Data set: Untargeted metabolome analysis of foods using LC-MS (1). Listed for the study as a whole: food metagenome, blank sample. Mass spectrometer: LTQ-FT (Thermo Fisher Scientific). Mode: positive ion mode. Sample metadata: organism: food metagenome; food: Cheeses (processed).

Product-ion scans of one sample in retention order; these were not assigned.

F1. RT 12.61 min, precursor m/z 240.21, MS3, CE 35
222.103 <999>
195.051 <17>
139.035 <13>
129.039 <230>

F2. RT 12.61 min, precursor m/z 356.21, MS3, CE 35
339.213 <343>
338.164 <999>
326.236 <76>
321.179 <60>
320.378 <76>
311.246 <72>
310.161 <148>
309.124 <70>
308.158 <806>
296.110 <31>
293.169 <15>
291.350 <11>
269.145 <34>
262.100 <12>
247.090 <22>
245.090 <14>
225.054 <985>
221.919 <16>
206.921 <22>
200.105 <14>
109.943 <392>

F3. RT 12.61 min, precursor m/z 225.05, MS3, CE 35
208.078 <391>
207.056 <867>
197.176 <292>
195.068 <999>
190.008 <24>
180.031 <176>
179.038 <329>
167.091 <105>
165.903 <102>
164.031 <58>
152.133 <19>
149.833 <44>
134.061 <41>
110.010 <652>

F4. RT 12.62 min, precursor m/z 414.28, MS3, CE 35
397.208 <294>
396.214 <167>
378.872 <42>
366.146 <20>
335.296 <12>
310.231 <21>
296.140 <21>
285.931 <16>
283.191 <999>
269.278 <19>
266.280 <81>
265.134 <309>
254.199 <21>
248.139 <184>
247.127 <24>
230.084 <95>
204.224 <18>
155.161 <21>
150.944 <24>

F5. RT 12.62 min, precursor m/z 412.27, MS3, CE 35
395.224 <999>
378.113 <13>
377.353 <38>
358.876 <12>
283.225 <432>
280.254 <393>
266.309 <14>
263.213 <12>
262.356 <20>
250.162 <16>
155.006 <13>
151.133 <53>

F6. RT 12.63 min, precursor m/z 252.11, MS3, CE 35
243.306 <400>
240.068 <45>
234.504 <31>
229.694 <52>
229.041 <63>
228.146 <121>
210.018 <12>
207.852 <17>
206.958 <19>
206.279 <21>
205.246 <999>
150.028 <51>
103.989 <15>

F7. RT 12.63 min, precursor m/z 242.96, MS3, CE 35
184.203 <999>
172.645 <674>
133.057 <994>

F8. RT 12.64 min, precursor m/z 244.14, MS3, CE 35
227.200 <115>
226.226 <999>
209.168 <127>
199.107 <25>
180.945 <109>
147.008 <79>
129.080 <191>
116.046 <12>
101.112 <33>
98.926 <11>
83.884 <79>

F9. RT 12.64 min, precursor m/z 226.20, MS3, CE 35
212.389 <11>
209.098 <376>
128.966 <999>
99.161 <28>

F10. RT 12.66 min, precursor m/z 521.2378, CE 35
504.377 <79>
503.303 <999>
486.265 <180>
485.176 <45>
468.414 <15>
392.353 <19>
372.351 <105>
354.212 <33>
336.280 <13>
264.032 <76>
258.093 <75>
247.060 <19>
246.114 <13>
240.184 <182>
222.133 <34>

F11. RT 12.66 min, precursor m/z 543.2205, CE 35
526.300 <196>
525.302 <339>
508.348 <23>
507.210 <17>
415.293 <11>
414.263 <999>
412.268 <502>
397.251 <12>
396.307 <12>
395.226 <81>
394.283 <85>
377.291 <14>
283.234 <45>
280.180 <15>

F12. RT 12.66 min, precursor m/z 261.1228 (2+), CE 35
486.318 <10>
252.718 <17>
252.092 <999>
242.989 <25>
205.186 <22>

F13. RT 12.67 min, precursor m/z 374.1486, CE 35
356.201 <999>
338.188 <49>
308.204 <51>
243.217 <10>
237.037 <41>
225.141 <249>

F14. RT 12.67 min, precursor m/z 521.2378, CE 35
505.257 <28>
504.314 <395>
503.308 <999>
487.378 <59>
486.287 <207>
485.485 <47>
469.291 <10>
468.232 <14>
409.869 <10>
392.239 <17>
373.255 <25>
372.303 <98>
355.273 <18>
354.229 <29>
265.087 <13>
264.074 <69>
258.234 <67>
247.084 <21>
246.148 <12>
241.193 <36>
240.150 <198>
222.147 <41>

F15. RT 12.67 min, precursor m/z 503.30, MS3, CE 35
486.243 <829>
485.225 <590>
468.387 <247>
467.727 <71>
420.292 <85>
410.269 <181>
409.397 <187>
372.336 <139>
355.421 <49>
354.224 <437>
337.225 <87>
336.189 <242>
326.052 <126>
309.061 <130>
264.170 <507>
246.999 <265>
246.055 <167>
240.115 <999>
230.168 <107>
229.136 <58>
222.174 <210>
218.052 <69>

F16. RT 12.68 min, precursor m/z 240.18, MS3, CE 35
222.093 <999>
195.051 <26>
128.964 <227>

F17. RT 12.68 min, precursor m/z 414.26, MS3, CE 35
397.396 <269>
396.314 <221>
387.259 <11>
352.532 <14>
335.117 <15>
310.128 <69>
300.145 <15>
296.366 <19>
283.249 <999>
269.131 <28>
266.117 <111>
265.195 <215>
248.160 <166>
230.201 <84>
204.007 <19>
164.888 <21>
161.271 <21>
151.141 <50>

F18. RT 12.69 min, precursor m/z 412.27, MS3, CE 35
395.328 <999>
394.403 <127>
377.268 <91>
283.286 <329>
280.232 <323>
266.227 <33>
264.326 <21>
155.039 <19>
151.150 <20>

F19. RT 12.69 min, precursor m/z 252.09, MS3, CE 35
243.632 <252>
242.982 <106>
240.089 <69>
234.547 <30>
229.255 <112>
228.207 <124>
220.649 <14>
219.678 <40>
210.459 <11>
207.175 <36>
206.348 <30>
205.230 <999>
149.948 <59>
103.934 <19>

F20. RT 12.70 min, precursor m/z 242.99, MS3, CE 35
144.967 <999>
131.239 <910>

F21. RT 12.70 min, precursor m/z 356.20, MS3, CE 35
339.231 <294>
338.179 <999>
326.283 <75>
321.092 <55>
320.301 <54>
311.203 <41>
310.321 <153>
309.194 <67>
308.184 <788>
296.110 <88>
293.986 <51>
284.102 <15>
269.258 <28>
263.083 <17>
262.094 <13>
251.981 <13>
247.093 <43>
245.193 <38>
225.086 <936>
207.127 <58>
200.042 <50>
109.871 <368>

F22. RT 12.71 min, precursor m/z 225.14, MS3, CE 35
208.050 <406>
207.065 <836>
197.093 <343>
195.085 <999>
189.998 <22>
180.078 <194>
179.074 <317>
178.078 <21>
166.997 <63>
165.849 <93>
164.088 <11>
151.963 <24>
137.925 <45>
110.039 <537>
54.945 <10>

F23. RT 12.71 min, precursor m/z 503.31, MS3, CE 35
486.390 <999>
485.347 <690>
468.342 <285>
467.316 <75>
420.233 <52>
410.324 <166>
409.352 <178>
372.390 <153>
355.224 <38>
354.271 <581>
337.326 <92>
336.266 <224>
326.032 <58>
309.102 <103>
264.141 <619>
246.999 <259>
246.064 <103>
240.129 <922>
229.094 <90>
222.213 <220>
208.153 <42>
205.085 <55>

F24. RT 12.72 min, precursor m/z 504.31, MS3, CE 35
487.395 <585>
486.228 <999>
469.215 <224>
467.984 <125>
421.337 <61>
410.542 <236>
371.265 <50>
355.318 <470>
354.647 <136>
337.154 <48>
265.206 <244>
264.089 <291>
258.235 <73>
247.994 <82>
247.121 <152>
246.322 <67>
241.049 <401>
240.094 <421>
230.019 <57>
223.048 <65>
222.134 <137>
205.137 <93>

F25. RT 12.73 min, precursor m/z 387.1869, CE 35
370.312 <657>
369.282 <388>
352.371 <34>
351.356 <126>
342.313 <45>
333.291 <27>
325.262 <120>
324.254 <135>
323.098 <18>
306.133 <48>
286.318 <75>
276.107 <38>
268.143 <18>
258.258 <63>
241.138 <115>
240.178 <53>
223.019 <23>
213.073 <23>
195.029 <52>
147.078 <999>
129.960 <474>
129.062 <369>

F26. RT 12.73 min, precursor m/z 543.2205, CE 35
526.282 <199>
525.308 <407>
508.155 <11>
507.045 <21>
414.286 <999>
412.265 <500>
396.183 <23>
395.274 <97>
394.241 <83>
377.279 <11>
283.202 <56>
280.098 <30>
265.180 <12>

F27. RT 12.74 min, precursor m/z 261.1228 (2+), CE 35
486.214 <13>
253.366 <11>
252.079 <999>
243.272 <26>
205.168 <28>

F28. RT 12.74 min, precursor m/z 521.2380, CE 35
513.230 <36>
505.181 <30>
504.309 <374>
503.319 <999>
487.272 <58>
486.303 <173>
485.435 <42>
468.348 <14>
392.328 <16>
373.347 <22>
372.243 <92>
355.295 <20>
354.275 <33>
337.244 <14>
265.159 <15>
264.102 <70>
258.086 <63>
247.002 <25>
246.086 <11>
241.244 <33>
240.171 <192>
222.139 <42>

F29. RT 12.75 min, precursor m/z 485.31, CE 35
476.880 <16>
476.072 <39>
468.197 <63>
467.184 <39>
450.414 <88>
449.112 <12>
446.932 <17>
412.218 <21>
397.758 <24>
391.800 <18>
387.148 <67>
382.894 <103>
372.359 <38>
365.321 <65>
338.189 <10>
244.154 <999>
241.981 <25>
226.103 <184>
225.064 <15>
209.190 <29>
181.196 <12>
147.034 <20>

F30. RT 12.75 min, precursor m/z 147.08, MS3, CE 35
130.036 <999>
128.996 <146>
83.676 <52>

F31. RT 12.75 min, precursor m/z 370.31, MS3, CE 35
352.377 <294>
342.181 <702>
324.928 <224>
324.207 <999>
306.150 <553>
296.292 <198>
287.170 <141>
278.236 <330>
206.215 <53>
205.283 <323>
195.046 <125>
178.130 <55>
177.179 <66>
130.243 <59>

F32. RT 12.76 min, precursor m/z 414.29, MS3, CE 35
397.229 <276>
396.188 <221>
379.243 <54>
366.382 <28>
362.326 <11>
352.536 <18>
310.034 <44>
286.231 <36>
283.216 <999>
269.100 <38>
266.192 <111>
265.179 <171>
254.184 <15>
248.059 <258>
247.117 <48>
230.102 <77>
204.182 <52>
155.054 <32>
151.085 <32>

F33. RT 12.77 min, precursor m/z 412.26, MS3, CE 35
395.373 <999>
394.468 <132>
377.298 <52>
283.171 <386>
280.215 <424>
266.250 <27>
262.270 <48>
249.835 <11>
155.052 <13>
150.909 <42>

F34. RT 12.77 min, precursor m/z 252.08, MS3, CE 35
243.610 <233>
243.001 <130>
240.196 <59>
234.610 <27>
229.392 <172>
228.203 <93>
219.581 <19>
210.340 <10>
207.382 <23>
206.357 <37>
205.247 <999>
150.037 <56>

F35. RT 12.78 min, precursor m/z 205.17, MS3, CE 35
196.637 <999>

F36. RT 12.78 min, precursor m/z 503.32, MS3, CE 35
487.326 <112>
486.360 <865>
485.366 <127>
469.619 <122>
468.224 <143>
411.416 <98>
410.382 <45>
409.174 <104>
372.395 <219>
356.058 <51>
355.266 <51>
354.172 <410>
337.226 <264>
309.279 <163>
263.936 <364>
246.766 <201>
240.166 <999>
229.988 <35>
223.175 <70>
222.153 <192>
205.322 <36>
170.970 <38>

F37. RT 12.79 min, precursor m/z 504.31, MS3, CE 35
496.441 <59>
487.368 <999>
486.196 <461>
469.064 <73>
446.967 <53>
439.460 <67>
438.298 <81>
410.341 <107>
389.251 <41>
355.245 <385>
354.188 <66>
338.140 <84>
337.067 <87>
327.185 <79>
265.111 <183>
264.016 <398>
246.950 <153>
245.995 <50>
241.121 <261>
240.180 <381>
230.461 <131>
223.280 <110>

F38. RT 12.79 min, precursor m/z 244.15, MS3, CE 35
227.214 <110>
226.169 <999>
209.116 <54>
199.049 <28>
181.121 <88>
147.008 <84>
129.089 <186>
116.131 <12>
84.047 <17>

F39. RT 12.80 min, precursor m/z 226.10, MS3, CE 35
209.137 <773>
129.050 <999>
108.483 <16>
99.176 <69>
69.771 <16>

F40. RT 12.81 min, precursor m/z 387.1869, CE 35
370.334 <485>
369.264 <379>
359.208 <23>
352.345 <28>
351.349 <61>
342.328 <44>
336.824 <14>
333.221 <38>
325.329 <125>
324.288 <137>
323.250 <34>
306.183 <54>
286.206 <51>
258.199 <122>
241.079 <103>
240.090 <81>
222.988 <25>
213.129 <35>
195.038 <31>
147.071 <999>
130.041 <410>
128.989 <325>

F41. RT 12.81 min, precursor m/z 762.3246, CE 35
745.431 <65>
744.334 <519>
727.359 <61>
726.401 <999>
709.356 <58>
708.260 <57>
615.373 <190>
597.308 <711>
580.257 <45>
579.262 <132>
514.318 <71>
505.285 <84>
496.294 <229>
488.256 <16>
487.272 <36>
479.311 <36>
478.535 <23>
470.233 <15>
377.225 <32>
368.175 <57>
359.268 <19>
257.129 <41>

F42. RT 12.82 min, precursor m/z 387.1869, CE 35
371.315 <103>
370.263 <540>
369.249 <299>
352.222 <34>
351.281 <61>
341.780 <40>
326.329 <31>
325.291 <118>
324.187 <111>
306.230 <50>
286.262 <108>
276.180 <43>
258.203 <71>
241.095 <120>
240.169 <92>
223.150 <40>
213.126 <60>
194.983 <41>
148.065 <92>
146.992 <999>
130.072 <488>
128.999 <281>

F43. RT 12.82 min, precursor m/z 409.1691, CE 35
399.767 <81>
392.302 <32>
391.199 <270>
281.078 <999>
263.029 <171>
235.053 <18>
169.071 <46>
151.001 <256>

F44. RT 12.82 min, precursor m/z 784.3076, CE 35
767.456 <143>
766.433 <999>
749.445 <44>
748.429 <24>
740.462 <23>
722.401 <28>
655.418 <390>
638.443 <62>
637.406 <162>
619.431 <25>
609.457 <53>
593.359 <25>
536.428 <14>
527.435 <16>
508.234 <18>

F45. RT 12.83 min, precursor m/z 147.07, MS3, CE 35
130.034 <999>
129.116 <198>
100.962 <15>
83.880 <12>

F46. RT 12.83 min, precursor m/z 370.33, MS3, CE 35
353.345 <43>
352.163 <618>
342.358 <999>
339.641 <38>
325.238 <107>
324.277 <499>
306.851 <80>
306.244 <419>
297.239 <278>
260.989 <69>
241.323 <145>
214.098 <32>
213.120 <317>
205.231 <19>
195.853 <178>
167.987 <56>
129.995 <86>
127.775 <35>

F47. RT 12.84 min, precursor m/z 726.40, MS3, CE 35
709.322 <999>
708.310 <118>
692.380 <27>
691.358 <73>
665.577 <29>
629.431 <33>
597.382 <29>
579.240 <77>
561.305 <80>
535.598 <48>
496.374 <26>
487.520 <37>
470.460 <67>
469.363 <80>
453.353 <72>
368.392 <75>
359.120 <92>
342.269 <131>
341.582 <119>
295.955 <23>
240.278 <80>
211.880 <24>

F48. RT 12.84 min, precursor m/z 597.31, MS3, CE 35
580.276 <999>
579.250 <122>
563.430 <99>
562.644 <29>
552.299 <23>
536.169 <13>
502.218 <11>
496.450 <25>
491.180 <12>
424.485 <11>
368.221 <151>
358.132 <54>
350.928 <24>
341.206 <158>
340.379 <43>
324.306 <56>
257.244 <12>
239.326 <15>
230.039 <81>
213.168 <24>
212.176 <40>

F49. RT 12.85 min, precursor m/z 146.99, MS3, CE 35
130.094 <999>
129.206 <154>

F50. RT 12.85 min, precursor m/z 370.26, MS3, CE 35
356.791 <267>
353.233 <115>
352.152 <781>
342.309 <999>
334.248 <67>
325.396 <58>
324.257 <269>
321.937 <49>
307.273 <173>
306.254 <337>
297.202 <86>
288.148 <110>
287.280 <81>
269.288 <69>
240.983 <107>
239.331 <68>
224.100 <240>
212.967 <77>
196.375 <141>
181.028 <53>
168.190 <43>
130.067 <195>

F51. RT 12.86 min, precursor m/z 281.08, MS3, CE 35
264.057 <68>
263.061 <999>
234.961 <95>
170.153 <10>
151.907 <455>
123.900 <33>

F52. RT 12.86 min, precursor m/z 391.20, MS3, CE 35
373.288 <999>
355.250 <65>
303.173 <126>
290.272 <88>
280.086 <139>
263.022 <61>
151.033 <464>

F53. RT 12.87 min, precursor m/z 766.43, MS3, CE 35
750.525 <51>
749.361 <665>
748.406 <360>
730.456 <54>
722.216 <282>
704.335 <79>
638.545 <60>
637.376 <999>
620.376 <39>
619.395 <502>
602.457 <38>
601.384 <142>
593.451 <46>
592.363 <45>
591.332 <611>
575.168 <88>
547.477 <61>
536.334 <130>
527.153 <65>
518.255 <126>
510.418 <66>
490.367 <106>

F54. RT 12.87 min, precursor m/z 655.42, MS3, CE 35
638.360 <883>
637.365 <999>
621.518 <21>
620.258 <27>
619.320 <44>
611.387 <36>
593.376 <42>
576.555 <19>
575.419 <17>
554.392 <43>
536.467 <71>
526.334 <190>
508.381 <117>
480.414 <78>
464.434 <39>
379.193 <11>

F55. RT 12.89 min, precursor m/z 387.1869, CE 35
370.219 <532>
369.245 <361>
359.369 <32>
352.284 <24>
351.258 <96>
342.217 <40>
333.127 <28>
325.342 <110>
324.152 <198>
306.198 <66>
286.240 <50>
276.221 <24>
258.189 <71>
241.043 <67>
240.035 <54>
223.131 <26>
213.087 <60>
195.131 <25>
166.956 <26>
146.997 <999>
129.977 <479>
128.980 <290>

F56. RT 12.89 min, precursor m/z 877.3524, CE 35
859.290 <339>
842.437 <84>
841.445 <650>
824.446 <64>
823.387 <74>
744.390 <876>
727.376 <128>
726.260 <786>
709.486 <85>
708.312 <999>
691.090 <63>
620.374 <212>
615.242 <161>
602.442 <90>
598.199 <60>
597.299 <531>
580.419 <129>
579.300 <355>
514.372 <68>
496.358 <304>
492.312 <65>
368.347 <110>

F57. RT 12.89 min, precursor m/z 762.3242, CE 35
745.415 <38>
744.338 <592>
743.715 <40>
727.357 <95>
726.378 <999>
709.322 <77>
708.284 <51>
615.363 <188>
598.366 <23>
597.321 <852>
580.375 <49>
579.316 <105>
514.188 <67>
505.270 <85>
496.280 <209>
487.344 <57>
479.213 <41>
470.329 <36>
377.344 <26>
368.169 <67>
359.354 <22>
350.991 <16>

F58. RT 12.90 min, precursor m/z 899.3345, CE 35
882.495 <71>
881.435 <999>
864.461 <45>
863.373 <25>
855.534 <13>
837.339 <10>
784.472 <101>
770.521 <70>
766.400 <190>
753.446 <66>
752.419 <31>
748.447 <39>
738.417 <29>
637.377 <29>

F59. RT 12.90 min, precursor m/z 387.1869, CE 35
371.293 <172>
370.230 <587>
369.211 <333>
352.204 <78>
351.202 <97>
342.189 <55>
326.256 <27>
325.254 <109>
324.222 <117>
290.168 <38>
286.248 <92>
258.303 <66>
241.128 <96>
240.189 <112>
223.142 <47>
222.250 <45>
213.067 <50>
148.064 <119>
146.953 <999>
131.042 <81>
130.033 <542>
129.025 <303>

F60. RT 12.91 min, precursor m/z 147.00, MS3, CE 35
130.080 <999>
129.257 <140>
83.821 <69>

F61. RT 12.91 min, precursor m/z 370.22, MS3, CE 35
352.084 <364>
342.254 <999>
325.211 <37>
324.164 <598>
310.445 <30>
307.217 <44>
306.246 <458>
288.332 <110>
278.114 <86>
258.915 <149>
242.162 <231>
241.439 <113>
222.967 <92>
213.128 <128>
205.924 <71>
196.098 <60>
195.139 <337>
179.155 <71>
170.099 <61>
169.276 <115>
129.848 <45>
103.035 <68>

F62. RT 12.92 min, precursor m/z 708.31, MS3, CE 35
691.333 <187>
690.261 <126>
680.448 <18>
674.857 <14>
663.320 <39>
649.192 <15>
579.337 <999>
562.238 <87>
561.319 <15>
545.180 <30>
496.269 <490>
479.431 <34>
478.109 <30>
469.311 <21>
368.330 <107>
358.997 <22>
340.227 <24>
324.298 <34>
323.201 <21>
313.166 <22>
257.089 <91>
240.418 <16>

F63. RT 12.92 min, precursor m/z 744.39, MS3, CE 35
727.398 <499>
726.435 <999>
709.493 <141>
708.513 <269>
633.294 <31>
616.330 <125>
599.306 <82>
598.238 <140>
597.098 <33>
595.052 <29>
581.244 <36>
580.412 <73>
579.560 <56>
514.234 <28>
495.961 <28>
488.317 <102>
487.410 <42>
470.136 <35>
453.283 <41>
452.351 <74>
368.272 <29>
360.171 <29>
